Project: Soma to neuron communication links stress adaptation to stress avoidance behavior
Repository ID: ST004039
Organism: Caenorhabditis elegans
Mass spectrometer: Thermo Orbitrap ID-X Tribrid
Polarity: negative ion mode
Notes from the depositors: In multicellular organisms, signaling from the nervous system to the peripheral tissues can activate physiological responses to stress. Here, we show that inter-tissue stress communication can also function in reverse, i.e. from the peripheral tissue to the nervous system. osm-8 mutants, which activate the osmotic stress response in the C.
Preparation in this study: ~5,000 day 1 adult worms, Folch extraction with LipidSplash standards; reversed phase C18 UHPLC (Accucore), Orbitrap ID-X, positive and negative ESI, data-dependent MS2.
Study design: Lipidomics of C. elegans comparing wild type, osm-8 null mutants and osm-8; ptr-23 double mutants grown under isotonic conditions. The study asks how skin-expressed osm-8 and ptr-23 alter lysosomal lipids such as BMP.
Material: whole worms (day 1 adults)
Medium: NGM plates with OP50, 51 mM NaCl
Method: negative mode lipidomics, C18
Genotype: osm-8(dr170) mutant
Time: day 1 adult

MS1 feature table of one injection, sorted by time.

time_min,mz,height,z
7.16,537.255,4.0e4,-
7.16,470.188,3.6e4,-
7.16,742.502,3.6e4,-
7.18,503.214,9.0e4,-
7.18,253.181,3.6e4,-
7.21,731.465,8.6e4,1
7.21,767.486,6.5e4,1
7.24,305.248,3.5e4,-
7.26,383.353,1.2e5,1
7.26,423.384,1.0e5,-
7.26,858.585,7.8e4,-
7.26,507.366,6.3e4,-
7.26,760.549,4.6e4,-
7.26,741.549,4.5e4,-
7.29,397.332,1.2e5,-
7.29,793.502,8.6e4,-
7.29,1050.565,6.6e4,-
7.29,437.203,5.0e4,-
7.29,619.297,3.7e4,-
7.31,968.562,2.2e5,1
7.31,368.317,9.2e4,-
7.31,889.535,6.7e4,-
7.31,302.169,3.8e4,-
7.31,483.332,3.7e4,-
7.34,740.546,8.3e4,-
7.34,499.291,3.7e4,-
7.36,288.292,4.2e4,-
7.36,459.187,4.2e4,-
7.36,545.333,3.6e4,-
7.36,387.026,3.6e4,-
7.39,372.174,3.9e4,-
7.41,786.528,9.4e4,1
7.41,756.518,7.7e4,-
7.41,683.428,5.9e4,-
7.41,454.193,4.1e4,-
7.44,963.520,1.6e5,-
7.44,438.198,3.4e4,-
7.46,758.533,1.4e5,1
7.46,892.531,4.9e4,-
7.46,510.219,3.5e4,-
